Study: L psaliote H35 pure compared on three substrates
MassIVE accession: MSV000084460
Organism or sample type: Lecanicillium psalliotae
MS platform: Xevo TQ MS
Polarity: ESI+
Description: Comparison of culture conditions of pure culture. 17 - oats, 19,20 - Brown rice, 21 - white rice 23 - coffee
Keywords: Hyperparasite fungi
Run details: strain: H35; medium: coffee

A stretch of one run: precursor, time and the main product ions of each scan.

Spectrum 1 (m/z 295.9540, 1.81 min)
mz = { 211.0188, 212.9841, 216.9597, 218.0851, 234.9688, 253.9870, 255.0007, 257.9840, 278.1054, 280.1250 };
intensity = { 36, 33, 100, 40, 47, 60, 33, 88, 44, 30 };

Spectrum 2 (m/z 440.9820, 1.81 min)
mz = { 132.9648, 179.9858, 214.9547, 230.9970, 266.9547, 383.0085, 384.0078, 402.0156, 425.0177, 426.0661 };
intensity = { 72, 62, 56, 47, 56, 100, 44, 81, 45, 52 };

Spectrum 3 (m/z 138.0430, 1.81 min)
mz = { 95.0621, 96.9623, 98.9636, 100.9616, 108.0563, 109.0529, 114.9711, 116.9767, 122.0615, 128.9511 };
intensity = { 7, 100, 15, 8, 7, 16, 8, 8, 23, 20 };

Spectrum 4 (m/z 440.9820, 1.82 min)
mz = { 230.9955, 235.9836, 235.9960, 236.9750, 267.9771, 320.0024, 331.9583, 399.0417, 424.0046, 425.0208 };
intensity = { 72, 60, 69, 100, 76, 63, 62, 89, 76, 84 };

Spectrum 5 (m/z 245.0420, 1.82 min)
mz = { 108.0442, 136.0388, 174.0918, 186.0904, 202.0867, 204.0658, 204.1030, 220.0957, 227.0669, 230.0802 };
intensity = { 66, 33, 20, 13, 32, 17, 22, 15, 17, 100 };

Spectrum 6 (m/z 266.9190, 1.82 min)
mz = { 180.9820, 184.9594, 220.0732, 224.0946, 224.9738, 234.0826, 248.0905, 248.1070, 249.0994, 250.1066 };
intensity = { 100, 49, 53, 50, 45, 49, 85, 68, 48, 90 };

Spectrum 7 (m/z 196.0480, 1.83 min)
mz = { 113.9652, 150.0560, 153.0701, 156.9827, 157.0351, 164.0727, 169.0724, 177.0692, 178.0879, 196.0444 };
intensity = { 53, 41, 29, 25, 29, 53, 50, 39, 100, 52 };

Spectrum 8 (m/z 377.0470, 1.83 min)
mz = { 234.9915, 250.9857, 251.1798, 253.1232, 315.0392, 335.0102, 335.1638, 336.0324, 337.0523, 339.0458 };
intensity = { 68, 40, 59, 44, 42, 87, 100, 47, 68, 53 };

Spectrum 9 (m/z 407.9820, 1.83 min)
mz = { 200.0037, 275.9725, 302.9882, 325.9948, 369.0058, 370.0258, 391.0108, 391.1119, 392.0380, 393.0667 };
intensity = { 35, 100, 42, 37, 33, 41, 39, 36, 35, 54 };

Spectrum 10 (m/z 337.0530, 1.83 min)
mz = { 145.0270, 163.0376, 164.0439, 180.9525, 186.9740, 198.9686, 251.0172, 255.0053, 255.0717, 297.0062 };
intensity = { 17, 100, 10, 15, 12, 15, 11, 17, 12, 14 };

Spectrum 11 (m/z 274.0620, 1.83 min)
mz = { 176.0707, 194.9745, 220.9775, 232.1003, 233.1077, 234.1133, 235.9987, 256.0985, 258.1078, 260.0907 };
intensity = { 45, 61, 49, 67, 83, 49, 45, 73, 53, 100 };

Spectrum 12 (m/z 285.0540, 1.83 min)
mz = { 175.9813, 189.0829, 203.9781, 229.0311, 243.0177, 246.0768, 247.0141, 251.0336, 268.9748, 270.0840 };
intensity = { 32, 27, 43, 46, 60, 100, 45, 38, 72, 34 };

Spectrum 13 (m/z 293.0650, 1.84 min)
mz = { 212.9824, 249.1336, 252.0840, 252.9902, 253.9826, 254.0091, 254.0957, 274.1042, 276.0913, 278.0999 };
intensity = { 58, 34, 45, 35, 58, 86, 34, 86, 65, 100 };

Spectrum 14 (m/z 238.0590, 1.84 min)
mz = { 178.0884, 192.0695, 192.1018, 196.9975, 197.9627, 206.0493, 206.0828, 220.0988, 221.0979, 222.0773 };
intensity = { 41, 100, 52, 22, 23, 26, 19, 82, 21, 22 };

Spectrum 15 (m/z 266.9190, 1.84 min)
mz = { 180.9573, 181.9641, 184.9507, 188.0744, 206.0774, 224.0808, 224.0957, 225.9797, 250.0741, 250.1056 };
intensity = { 100, 94, 70, 52, 66, 57, 51, 67, 56, 54 };

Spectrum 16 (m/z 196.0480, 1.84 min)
mz = { 113.9630, 136.0736, 138.0647, 149.0740, 164.0702, 177.0538, 177.1000, 178.0473, 178.0894, 179.0840 };
intensity = { 41, 25, 70, 16, 26, 21, 20, 19, 100, 26 };

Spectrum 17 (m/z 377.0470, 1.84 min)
mz = { 215.0498, 297.9981, 335.0255, 335.1618, 335.9910, 336.0255, 351.0744, 359.0791, 360.0100, 360.0900 };
intensity = { 46, 41, 35, 100, 38, 75, 35, 61, 34, 66 };

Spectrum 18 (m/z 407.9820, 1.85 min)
mz = { 275.9754, 304.0427, 330.9918, 348.9922, 361.0108, 362.0015, 365.0478, 389.0314, 390.0420, 391.0193 };
intensity = { 95, 61, 46, 58, 47, 59, 56, 100, 72, 77 };

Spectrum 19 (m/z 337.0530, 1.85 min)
mz = { 163.0377, 164.0425, 180.9601, 198.9721, 252.9990, 255.0037, 278.9930, 297.0154, 298.0049, 300.0410 };
intensity = { 100, 13, 34, 14, 19, 21, 18, 25, 14, 21 };

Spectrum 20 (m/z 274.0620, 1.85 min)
mz = { 194.9774, 214.0927, 215.0433, 232.0974, 245.0932, 256.0967, 258.0792, 259.0738, 260.0828, 260.1021 };
intensity = { 45, 48, 39, 54, 39, 100, 60, 53, 80, 55 };

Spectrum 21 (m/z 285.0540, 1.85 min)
mz = { 175.9809, 221.9866, 242.0836, 242.9920, 244.0001, 247.0103, 266.1103, 267.0789, 268.0955, 268.9712 };
intensity = { 56, 62, 49, 48, 63, 100, 65, 60, 89, 80 };

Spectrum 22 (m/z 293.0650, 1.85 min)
mz = { 164.9860, 212.9891, 232.0926, 236.0913, 255.0049, 274.1056, 275.1106, 276.0881, 276.1096, 278.1062 };
intensity = { 100, 43, 48, 47, 74, 45, 65, 44, 38, 69 };

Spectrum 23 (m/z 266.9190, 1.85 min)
mz = { 180.9565, 181.9664, 182.9688, 184.9518, 187.9530, 206.0801, 225.9544, 225.9804, 248.0910, 250.1073 };
intensity = { 40, 100, 20, 39, 28, 23, 31, 50, 33, 19 };

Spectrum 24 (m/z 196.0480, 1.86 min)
mz = { 113.9659, 136.0675, 138.0667, 164.0722, 169.0753, 177.0575, 177.1030, 178.0869, 178.0972, 179.0877 };
intensity = { 60, 19, 100, 56, 23, 30, 20, 78, 20, 24 };

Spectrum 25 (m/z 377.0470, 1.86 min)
mz = { 293.9929, 295.0082, 333.0500, 335.0244, 335.9944, 336.0449, 338.0341, 360.0132, 360.1511, 363.0188 };
intensity = { 100, 62, 48, 49, 76, 62, 66, 57, 51, 67 };

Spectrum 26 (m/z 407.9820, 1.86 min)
mz = { 217.9671, 257.0989, 275.9713, 302.9941, 326.9988, 351.0208, 365.0437, 366.0480, 367.0189, 391.0266 };
intensity = { 64, 47, 85, 88, 60, 45, 100, 44, 54, 60 };

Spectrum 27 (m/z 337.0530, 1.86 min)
mz = { 163.0389, 168.9721, 180.9607, 206.0172, 210.0073, 211.0127, 254.0065, 255.0040, 296.0026, 296.0292 };
intensity = { 100, 16, 26, 17, 18, 21, 19, 45, 16, 21 };

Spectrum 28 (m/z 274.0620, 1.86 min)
mz = { 189.0575, 193.9633, 215.0962, 230.0844, 232.0526, 236.0020, 256.0932, 258.0723, 258.1169, 260.0945 };
intensity = { 61, 43, 40, 80, 51, 72, 100, 63, 64, 76 };

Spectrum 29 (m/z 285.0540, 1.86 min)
mz = { 175.9797, 179.0317, 224.0915, 242.0825, 243.0587, 244.0955, 268.0681, 268.0959, 268.9758, 270.1170 };
intensity = { 31, 25, 25, 26, 58, 32, 44, 26, 100, 29 };

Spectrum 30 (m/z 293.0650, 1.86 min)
mz = { 164.9867, 211.0177, 236.0913, 250.1044, 252.9180, 254.1064, 255.0052, 274.1128, 276.0831, 278.1031 };
intensity = { 93, 45, 33, 27, 32, 33, 30, 60, 26, 100 };

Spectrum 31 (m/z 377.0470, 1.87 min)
mz = { 180.9571, 293.9938, 295.0047, 308.0033, 335.0229, 335.1592, 335.9928, 336.0270, 360.0177, 361.0171 };
intensity = { 59, 100, 94, 49, 49, 40, 42, 45, 50, 51 };

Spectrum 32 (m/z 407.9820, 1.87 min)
mz = { 180.9547, 217.9670, 275.9717, 308.0249, 349.0345, 361.0121, 363.0213, 365.0421, 366.0178, 367.0776 };
intensity = { 35, 33, 94, 43, 38, 100, 39, 63, 73, 33 };

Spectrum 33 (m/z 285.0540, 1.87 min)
mz = { 164.9830, 203.9772, 244.0946, 247.0138, 260.0924, 267.1085, 268.1020, 268.9791, 269.0857, 270.0759 };
intensity = { 39, 50, 84, 48, 57, 33, 46, 100, 65, 44 };

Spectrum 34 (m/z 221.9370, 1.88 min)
mz = { 162.0803, 164.0710, 176.0714, 178.0864, 180.9490, 180.9602, 181.0716, 198.9728, 204.0652, 206.0835 };
intensity = { 20, 44, 29, 18, 24, 100, 25, 33, 70, 25 };

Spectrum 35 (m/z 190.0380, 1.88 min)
mz = { 133.0524, 146.0609, 147.0655, 148.0755, 150.0565, 162.0935, 164.0719, 173.0733, 174.0607, 175.0572 };
intensity = { 23, 31, 18, 18, 16, 46, 100, 38, 17, 17 };

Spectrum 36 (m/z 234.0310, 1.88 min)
mz = { 162.0525, 190.0839, 192.0644, 192.0955, 197.0012, 215.0851, 216.0673, 216.1060, 218.0768, 218.1208 };
intensity = { 50, 83, 93, 55, 55, 62, 100, 82, 75, 53 };

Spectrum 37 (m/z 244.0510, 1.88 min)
mz = { 108.0449, 164.9868, 184.0737, 203.0875, 204.0648, 205.0726, 206.9780, 218.0771, 228.1040, 229.0733 };
intensity = { 14, 100, 11, 13, 68, 15, 12, 20, 13, 13 };

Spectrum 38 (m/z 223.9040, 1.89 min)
mz = { 97.9686, 142.9050, 164.0692, 178.0884, 182.0773, 183.9348, 206.0809, 207.0861, 208.0610, 208.1028 };
intensity = { 46, 33, 100, 28, 22, 21, 49, 21, 21, 27 };

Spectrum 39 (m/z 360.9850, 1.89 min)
mz = { 180.9589, 199.0802, 234.9904, 319.0130, 319.9913, 320.9991, 322.0329, 323.0211, 343.0051, 344.9931 };
intensity = { 47, 65, 56, 49, 50, 55, 56, 45, 58, 100 };

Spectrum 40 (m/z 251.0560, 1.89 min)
mz = { 108.0446, 144.0645, 191.0813, 192.0746, 206.0808, 211.0161, 232.0950, 234.0765, 234.1107, 236.0905 };
intensity = { 52, 67, 100, 33, 66, 49, 58, 37, 65, 60 };

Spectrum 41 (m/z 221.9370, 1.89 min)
mz = { 97.9691, 162.0701, 164.0697, 176.0711, 177.0698, 180.9589, 198.9641, 204.0665, 204.1042, 206.0876 };
intensity = { 18, 23, 31, 12, 13, 66, 13, 100, 17, 13 };

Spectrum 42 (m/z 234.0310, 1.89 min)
mz = { 134.0613, 188.0717, 190.0858, 192.0692, 192.0968, 197.0037, 216.1021, 217.0998, 218.0815, 220.0951 };
intensity = { 50, 56, 63, 65, 41, 37, 45, 40, 100, 43 };

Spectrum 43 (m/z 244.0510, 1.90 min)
mz = { 108.0437, 122.0598, 164.9852, 176.0680, 204.0662, 205.0636, 206.9778, 226.0977, 228.1024, 230.0797 };
intensity = { 10, 11, 100, 12, 78, 12, 14, 10, 11, 11 };

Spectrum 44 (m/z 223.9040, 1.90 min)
mz = { 97.9689, 126.0539, 164.0706, 177.0661, 178.0825, 181.9608, 205.0675, 206.0796, 208.0606, 208.0968 };
intensity = { 33, 52, 83, 40, 30, 31, 75, 100, 32, 67 };

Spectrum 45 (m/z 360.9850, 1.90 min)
mz = { 177.0902, 180.9587, 317.0134, 319.0054, 319.0317, 321.0081, 321.0297, 321.9797, 321.9911, 346.0258 };
intensity = { 37, 51, 44, 70, 86, 38, 60, 100, 44, 47 };

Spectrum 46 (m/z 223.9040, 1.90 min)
mz = { 97.9717, 142.9028, 163.0398, 164.0686, 180.9584, 181.9594, 183.9323, 205.0679, 206.0747, 208.0966 };
intensity = { 58, 53, 29, 40, 45, 52, 42, 67, 100, 72 };

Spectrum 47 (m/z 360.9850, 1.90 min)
mz = { 102.0923, 180.9594, 301.9898, 319.0152, 319.0482, 320.0393, 320.9921, 321.9720, 344.9899, 345.0135 };
intensity = { 60, 82, 81, 86, 85, 66, 76, 100, 60, 73 };

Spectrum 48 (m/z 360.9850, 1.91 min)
mz = { 164.9849, 260.1156, 319.0282, 319.0518, 319.9998, 321.0353, 321.9749, 322.0175, 323.0273, 344.1153 };
intensity = { 35, 27, 42, 35, 36, 34, 100, 48, 34, 26 };

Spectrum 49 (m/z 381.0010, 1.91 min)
mz = { 140.0717, 180.9592, 223.9999, 293.9943, 295.0001, 335.0209, 341.9797, 342.9880, 363.0269, 364.0299 };
intensity = { 42, 38, 17, 100, 64, 21, 37, 50, 97, 37 };

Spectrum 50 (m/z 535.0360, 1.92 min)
mz = { 145.0280, 163.0408, 180.9577, 197.9600, 305.9810, 341.9831, 342.9890, 343.9926, 359.9889, 373.0240 };
intensity = { 14, 58, 15, 15, 16, 43, 100, 24, 15, 28 };

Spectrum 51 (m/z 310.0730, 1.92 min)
mz = { 136.0622, 137.0622, 180.9592, 271.0506 };
intensity = { 100, 13, 4, 14 };

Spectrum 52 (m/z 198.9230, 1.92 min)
mz = { 156.0469, 156.0831, 156.9787, 160.0708, 173.0663, 174.0867, 175.1260, 183.0698, 184.0791, 184.0918 };
intensity = { 56, 54, 39, 46, 44, 100, 39, 47, 40, 56 };

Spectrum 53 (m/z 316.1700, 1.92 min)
mz = { 159.0643, 176.0892, 176.0996, 180.9580, 198.9671, 216.1231, 275.0389, 276.0436, 277.0353, 301.0251 };
intensity = { 13, 12, 10, 25, 12, 70, 100, 27, 32, 19 };

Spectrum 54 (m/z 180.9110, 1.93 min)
mz = { 97.9700, 98.9616, 139.9885, 140.0513, 141.9577, 162.0572, 162.0890, 163.0410, 164.0702, 166.0517 };
intensity = { 100, 35, 29, 31, 30, 56, 35, 82, 50, 48 };

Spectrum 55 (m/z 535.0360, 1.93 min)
mz = { 163.0397, 305.9865, 341.9824, 342.0039, 342.9815, 342.9986, 343.9952, 359.9857, 373.0227, 517.0507 };
intensity = { 88, 23, 53, 21, 64, 100, 22, 12, 41, 14 };

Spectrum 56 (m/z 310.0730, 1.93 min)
mz = { 136.0623, 137.0648, 271.0532 };
intensity = { 100, 6, 8 };

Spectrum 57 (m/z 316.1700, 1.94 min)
mz = { 159.0648, 176.0878, 216.1223, 217.1211, 274.0002, 274.9864, 275.0412, 299.1060, 301.0313, 302.1029 };
intensity = { 14, 8, 100, 8, 8, 9, 15, 6, 6, 7 };

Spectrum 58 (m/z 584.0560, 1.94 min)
mz = { 116.0473, 163.0388, 230.9932, 305.9820, 306.9785, 450.0669, 463.1676, 484.0992, 541.3622, 584.0530 };
intensity = { 6, 7, 7, 100, 15, 7, 9, 6, 11, 6 };

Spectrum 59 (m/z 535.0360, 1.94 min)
mz = { 117.0352, 163.0383, 163.0501, 341.9811, 342.9924, 360.0128, 373.0149, 373.0336, 375.0341, 517.0430 };
intensity = { 15, 70, 21, 87, 100, 20, 28, 22, 17, 17 };

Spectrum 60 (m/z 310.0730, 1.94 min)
mz = { 136.0628, 137.0626, 185.0008, 210.0096, 268.0143, 271.0502, 272.0139, 273.0026, 292.1181, 294.0896 };
intensity = { 100, 11, 13, 19, 11, 75, 25, 21, 9, 9 };

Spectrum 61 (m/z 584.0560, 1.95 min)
mz = { 163.0383, 275.9749, 304.9996, 305.9815, 306.0053, 375.0065, 381.0520, 388.0167, 394.4021, 531.0511 };
intensity = { 32, 16, 14, 100, 18, 19, 14, 16, 20, 24 };

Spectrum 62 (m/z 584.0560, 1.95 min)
mz = { 272.0135, 284.0601, 305.9827, 326.9878, 334.0058, 335.0473, 362.0058, 394.0041, 545.1312, 549.0765 };
intensity = { 18, 18, 100, 17, 19, 19, 27, 18, 19, 16 };

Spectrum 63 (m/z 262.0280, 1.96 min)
mz = { 108.0432, 180.9584, 182.9577, 198.9680, 218.0853, 219.1146, 221.9856, 222.9968, 244.0595, 244.0995 };
intensity = { 8, 100, 9, 24, 9, 6, 53, 6, 9, 12 };

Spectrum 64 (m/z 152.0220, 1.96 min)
mz = { 72.9356, 110.0593, 113.9624, 134.0599, 135.0638, 136.0392, 137.0431, 137.0813, 152.0192 };
intensity = { 6, 9, 11, 100, 18, 45, 4, 7, 20 };

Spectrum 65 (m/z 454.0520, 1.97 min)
mz = { 168.9710, 210.0086, 211.0159, 255.0043, 275.9708, 323.0459, 369.0497, 382.0567, 410.0851, 437.0767 };
intensity = { 21, 58, 32, 61, 20, 26, 100, 28, 23, 96 };

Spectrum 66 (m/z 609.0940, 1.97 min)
mz = { 163.0393, 255.0078, 341.0422, 411.0249, 417.0400, 418.0301, 434.0424, 435.0506, 447.0720, 591.0919 };
intensity = { 52, 28, 21, 19, 100, 19, 37, 20, 24, 31 };

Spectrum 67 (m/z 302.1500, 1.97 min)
mz = { 102.0943, 123.1175, 244.0920, 262.9963, 263.0875, 270.0765, 284.0920, 285.0878, 286.1052, 287.1156 };
intensity = { 55, 29, 27, 33, 34, 22, 55, 28, 100, 22 };

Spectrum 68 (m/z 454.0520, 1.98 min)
mz = { 135.0426, 163.0379, 211.0140, 255.0088, 275.9679, 305.9836, 369.0495, 413.0427, 413.2655, 437.0726 };
intensity = { 41, 65, 45, 58, 100, 48, 37, 63, 47, 44 };

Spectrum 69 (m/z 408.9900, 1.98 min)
mz = { 216.9563, 217.9653, 234.9655, 275.9721, 303.0006, 303.9975, 304.9949, 325.9842, 331.9930, 391.0857 };
intensity = { 14, 29, 17, 100, 24, 18, 14, 17, 15, 12 };

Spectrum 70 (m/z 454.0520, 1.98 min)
mz = { 163.0358, 210.0028, 217.9696, 260.9809, 275.9770, 325.9849, 412.0112, 413.0151, 414.0161, 446.0049 };
intensity = { 50, 51, 23, 23, 100, 30, 28, 26, 24, 24 };

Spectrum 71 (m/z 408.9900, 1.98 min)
mz = { 216.9614, 217.9650, 239.0738, 273.9882, 275.9707, 276.9779, 304.0037, 312.9876, 344.9979, 362.0045 };
intensity = { 47, 23, 20, 20, 100, 19, 48, 23, 19, 27 };

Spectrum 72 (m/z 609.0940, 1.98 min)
mz = { 135.0484, 164.0433, 351.0219, 409.0261, 416.0672, 417.0311, 418.0427, 435.0554, 461.9746, 593.0974 };
intensity = { 36, 38, 31, 27, 37, 100, 32, 31, 35, 31 };

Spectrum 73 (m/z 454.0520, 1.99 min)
mz = { 145.0316, 163.0378, 208.9792, 217.9654, 261.9503, 275.9712, 325.9840, 372.9876, 412.0262, 413.0207 };
intensity = { 44, 26, 29, 41, 22, 100, 24, 28, 21, 47 };

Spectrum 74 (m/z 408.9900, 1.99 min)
mz = { 216.9561, 233.0759, 233.9611, 275.9718, 276.9781, 295.0125, 303.0002, 330.9950, 335.1739, 362.0031 };
intensity = { 31, 21, 28, 100, 29, 22, 36, 23, 21, 30 };

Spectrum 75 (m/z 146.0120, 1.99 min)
mz = { 104.0487, 108.0440, 117.0600, 117.0722, 118.0694, 128.0493, 130.0682, 131.0752, 132.0700, 133.0519 };
intensity = { 40, 87, 82, 42, 77, 64, 46, 43, 96, 100 };

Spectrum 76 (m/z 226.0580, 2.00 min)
mz = { 95.0522, 101.0591, 126.0548, 162.0605, 166.0932, 180.0768, 183.9350, 207.0814, 208.0962, 226.0586 };
intensity = { 25, 29, 100, 28, 47, 32, 44, 27, 66, 56 };

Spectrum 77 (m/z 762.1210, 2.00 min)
mz = { 163.0406, 275.9732, 302.9971, 337.0913, 377.9821, 378.9867, 391.0090, 408.0119, 409.0220, 410.0261 };
intensity = { 51, 49, 32, 22, 90, 55, 28, 23, 100, 34 };

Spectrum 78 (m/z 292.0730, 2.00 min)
mz = { 189.0629, 200.0726, 232.0929, 246.1066, 273.0928, 273.1115, 274.1078, 275.0971, 275.1117, 276.1261 };
intensity = { 23, 28, 44, 25, 39, 21, 100, 28, 25, 40 };

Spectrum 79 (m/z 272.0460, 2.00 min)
mz = { 162.0568, 215.0584, 226.0924, 230.0790, 230.0926, 244.0964, 253.0788, 256.0968, 258.0718, 258.1145 };
intensity = { 20, 25, 23, 100, 38, 28, 25, 67, 30, 21 };

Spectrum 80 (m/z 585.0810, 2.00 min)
mz = { 145.0302, 163.0393, 330.9881, 333.0131, 345.0134, 363.0155, 409.0214, 423.0591, 427.0357, 567.0847 };
intensity = { 52, 100, 42, 61, 45, 43, 89, 65, 62, 46 };

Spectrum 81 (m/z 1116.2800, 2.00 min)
mz = { 163.0397, 377.9817, 378.9879, 391.0096, 409.0219, 410.0263, 553.0410, 569.0516, 571.0566, 745.1009 };
intensity = { 49, 31, 43, 27, 100, 28, 18, 25, 21, 18 };

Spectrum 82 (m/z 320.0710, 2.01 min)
mz = { 232.0990, 237.0096, 260.0961, 278.1044, 279.0877, 279.1026, 280.0812, 302.0996, 304.1216, 304.1458 };
intensity = { 31, 52, 52, 28, 23, 35, 25, 100, 30, 24 };

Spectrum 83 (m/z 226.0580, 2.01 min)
mz = { 124.8948, 126.0556, 142.9062, 180.0621, 183.9339, 189.0645, 190.0886, 208.0985, 211.0824, 212.0742 };
intensity = { 35, 32, 43, 28, 29, 43, 57, 100, 27, 52 };

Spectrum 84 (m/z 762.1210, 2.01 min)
mz = { 163.0407, 275.9684, 345.0075, 377.9809, 378.9805, 379.9971, 391.0081, 409.0031, 409.0219, 410.0243 };
intensity = { 83, 32, 29, 64, 36, 28, 44, 27, 100, 31 };

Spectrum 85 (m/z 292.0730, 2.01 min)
mz = { 200.0729, 248.0927, 273.0918, 274.1039, 274.1188, 275.1104, 275.1459, 276.0823, 278.0974, 278.1091 };
intensity = { 46, 23, 40, 100, 24, 50, 24, 25, 25, 32 };

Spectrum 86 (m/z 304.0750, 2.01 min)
mz = { 244.0863, 244.0981, 262.9861, 266.9850, 286.1035, 286.1177, 287.0995, 288.0922, 288.1213, 289.1238 };
intensity = { 13, 38, 28, 14, 100, 43, 16, 22, 30, 19 };

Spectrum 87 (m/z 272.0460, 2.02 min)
mz = { 189.9730, 228.1030, 230.0809, 244.0986, 254.0742, 256.0620, 256.0980, 256.1101, 257.1053, 258.0811 };
intensity = { 21, 37, 100, 53, 21, 18, 49, 19, 30, 28 };

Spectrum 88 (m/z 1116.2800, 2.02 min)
mz = { 163.0381, 345.0033, 377.9792, 378.9886, 391.0099, 409.0208, 410.0255, 553.0433, 571.0516, 727.0946 };
intensity = { 16, 16, 24, 24, 34, 100, 21, 22, 15, 15 };

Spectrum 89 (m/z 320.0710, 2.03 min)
mz = { 235.0040, 235.9944, 236.9993, 237.0160, 260.0923, 279.0070, 302.1080, 302.1357, 304.1169, 304.1570 };
intensity = { 32, 39, 43, 41, 57, 44, 100, 34, 81, 33 };

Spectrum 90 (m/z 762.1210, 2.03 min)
mz = { 145.0306, 163.0391, 275.9724, 302.9946, 345.0030, 377.9851, 378.9890, 391.0100, 409.0213, 410.0202 };
intensity = { 20, 59, 38, 25, 24, 40, 37, 36, 100, 26 };

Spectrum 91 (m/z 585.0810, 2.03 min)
mz = { 145.0316, 163.0397, 216.9556, 302.9937, 333.0015, 345.0053, 373.0015, 391.0087, 409.0235, 427.0343 };
intensity = { 28, 100, 26, 43, 55, 34, 23, 52, 57, 33 };

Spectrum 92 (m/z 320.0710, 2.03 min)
mz = { 217.0645, 237.0039, 275.1091, 279.0991, 302.1082, 302.1407, 303.0986, 303.1154, 304.1227, 306.1378 };
intensity = { 31, 78, 38, 43, 86, 48, 58, 42, 100, 40 };

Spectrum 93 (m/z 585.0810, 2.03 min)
mz = { 135.0464, 145.0297, 163.0400, 333.0053, 345.0089, 391.0059, 393.0364, 409.0224, 423.0581, 567.0782 };
intensity = { 22, 39, 100, 39, 22, 28, 23, 57, 25, 31 };

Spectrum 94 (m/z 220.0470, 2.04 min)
mz = { 108.0468, 148.0702, 174.0895, 176.0705, 178.0859, 181.0714, 201.0463, 202.0855, 204.0649, 204.1032 };
intensity = { 19, 19, 24, 51, 32, 100, 26, 56, 42, 34 };

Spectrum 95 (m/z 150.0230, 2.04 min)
mz = { 108.0475, 108.0821, 122.0598, 123.0575, 123.0683, 123.0946, 132.0504, 134.0600, 135.0668, 148.0733 };
intensity = { 54, 12, 100, 13, 19, 14, 11, 17, 11, 17 };

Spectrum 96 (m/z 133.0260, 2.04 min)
mz = { 78.0360, 89.0390, 90.0442, 106.0629, 108.0361, 108.0471, 108.0884, 117.0358, 117.0581, 131.0637 };
intensity = { 69, 79, 52, 81, 34, 94, 34, 67, 68, 100 };

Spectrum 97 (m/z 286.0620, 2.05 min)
mz = { 181.0698, 230.0797, 244.1008, 254.0828, 259.0699, 268.0925, 270.0735, 270.1090, 271.1198, 272.0900 };
intensity = { 18, 24, 23, 17, 9, 19, 15, 20, 10, 100 };

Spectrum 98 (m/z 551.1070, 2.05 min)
mz = { 163.0382, 236.0001, 274.0097, 387.0320, 392.1105, 393.0501, 423.0516, 430.0208, 454.9310, 507.0904 };
intensity = { 100, 94, 53, 65, 42, 42, 48, 45, 45, 48 };

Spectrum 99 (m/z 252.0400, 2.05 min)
mz = { 176.0718, 190.0458, 193.0990, 204.0679, 206.1192, 216.0637, 222.0759, 234.0760, 234.1147, 236.0934 };
intensity = { 47, 48, 27, 26, 34, 23, 34, 71, 100, 47 };

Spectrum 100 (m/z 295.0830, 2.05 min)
mz = { 164.0936, 165.0956, 216.9593, 218.0838, 236.0882, 257.9888, 276.0853, 276.1213, 278.1052, 279.0935 };
intensity = { 100, 10, 22, 8, 12, 9, 10, 9, 11, 10 };

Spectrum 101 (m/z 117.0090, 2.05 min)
mz = { 66.0331, 77.0404, 89.0371, 90.0469, 91.0568, 91.0652, 92.0491, 103.0161, 115.0546 };
intensity = { 33, 67, 100, 92, 50, 41, 30, 35, 89 };

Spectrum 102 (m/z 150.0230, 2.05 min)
mz = { 80.0504, 108.0428, 121.0852, 122.0616, 132.0433, 132.0788, 133.0635, 134.0247, 134.0580, 135.0563 };
intensity = { 11, 39, 9, 100, 10, 10, 10, 10, 22, 10 };

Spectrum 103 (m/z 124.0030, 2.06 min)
mz = { 67.0265, 69.0458, 70.0494, 95.0598, 96.0543, 97.0357, 97.0607, 102.0429, 108.0438, 109.0442 };
intensity = { 74, 95, 59, 93, 98, 83, 100, 56, 99, 59 };

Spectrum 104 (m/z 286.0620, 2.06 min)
mz = { 230.0823, 242.0787, 244.0972, 254.0803, 268.1001, 269.0905, 270.0742, 270.1169, 271.0710, 272.0903 };
intensity = { 37, 48, 97, 56, 99, 51, 91, 42, 37, 100 };

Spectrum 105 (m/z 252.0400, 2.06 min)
mz = { 190.0428, 192.0647, 192.1019, 194.0762, 206.0815, 214.0879, 226.0829, 234.0748, 234.1116, 236.0882 };
intensity = { 50, 36, 33, 38, 71, 33, 34, 47, 100, 52 };

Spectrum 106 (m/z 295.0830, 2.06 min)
mz = { 164.0928, 165.0957, 200.0711, 216.9609, 218.0818, 276.0983, 276.1277, 278.0942, 278.1112, 295.0818 };
intensity = { 100, 11, 8, 10, 5, 6, 5, 5, 5, 23 };

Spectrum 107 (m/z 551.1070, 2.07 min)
mz = { 208.9831, 295.0254, 340.0319, 391.9492, 410.0549, 491.2135, 492.1020, 511.1069, 535.1241, 551.1152 };
intensity = { 50, 100, 70, 54, 55, 77, 90, 49, 58, 52 };

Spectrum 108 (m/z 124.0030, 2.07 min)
mz = { 80.0554, 81.0425, 95.0627, 96.0563, 96.0664, 97.0709, 101.0254, 101.0371, 108.0367, 109.0217 };
intensity = { 43, 10, 100, 13, 32, 20, 21, 13, 30, 11 };

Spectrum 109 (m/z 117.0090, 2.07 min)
mz = { 68.0506, 77.0380, 89.0426, 90.0438, 90.0508, 91.0439, 91.0550, 92.0575, 115.0531, 115.0620 };
intensity = { 16, 15, 27, 25, 100, 15, 19, 19, 27, 21 };

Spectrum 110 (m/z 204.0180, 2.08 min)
mz = { 147.0682, 148.0755, 160.0759, 162.0553, 162.0936, 163.0407, 176.0723, 178.0858, 186.0574, 188.0723 };
intensity = { 51, 69, 97, 61, 39, 38, 95, 70, 38, 100 };

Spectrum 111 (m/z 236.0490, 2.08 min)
mz = { 108.0443, 136.0772, 174.0534, 176.0708, 178.0848, 190.0855, 192.1018, 218.0818, 218.1228, 220.0967 };
intensity = { 49, 29, 44, 57, 92, 96, 45, 100, 27, 48 };

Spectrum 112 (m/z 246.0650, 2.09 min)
mz = { 166.9804, 186.0909, 188.0690, 202.0884, 203.0815, 204.1007, 208.0058, 218.0844, 228.0947, 232.1034 };
intensity = { 98, 38, 45, 45, 37, 73, 42, 100, 47, 42 };

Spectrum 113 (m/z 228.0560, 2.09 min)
mz = { 173.0739, 187.0871, 188.0726, 199.0812, 201.0577, 202.0766, 212.0723, 213.0703, 214.0854, 215.0546 };
intensity = { 56, 68, 61, 41, 44, 53, 58, 47, 100, 47 };

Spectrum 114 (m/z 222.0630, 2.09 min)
mz = { 148.0753, 163.0848, 176.0723, 176.1075, 177.0707, 181.0702, 204.0658, 204.1023, 205.0698, 206.0694 };
intensity = { 22, 20, 100, 27, 48, 21, 85, 65, 24, 18 };

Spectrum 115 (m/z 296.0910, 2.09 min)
mz = { 164.0936, 172.0781, 200.0688, 216.9578, 218.0836, 256.9864, 257.9833, 277.1299, 278.1087, 280.1160 };
intensity = { 13, 14, 16, 100, 34, 13, 68, 13, 27, 19 };

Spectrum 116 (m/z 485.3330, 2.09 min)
mz = { 102.0944, 163.0317, 184.1690, 213.0005, 240.9765, 286.9936, 302.1984, 442.1454, 445.0457, 448.0371 };
intensity = { 62, 59, 61, 59, 56, 57, 100, 64, 71, 74 };

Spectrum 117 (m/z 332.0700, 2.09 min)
mz = { 246.9835, 272.1368, 290.1056, 314.1078, 315.0899, 315.1055, 315.1369, 316.0784, 316.1205, 317.1159 };
intensity = { 40, 38, 38, 74, 38, 38, 46, 83, 100, 65 };

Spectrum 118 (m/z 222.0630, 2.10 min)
mz = { 97.9686, 142.9072, 148.0762, 176.0712, 176.1062, 178.0856, 204.0649, 204.1015, 205.1018, 206.0840 };
intensity = { 18, 28, 15, 100, 43, 16, 78, 62, 19, 47 };
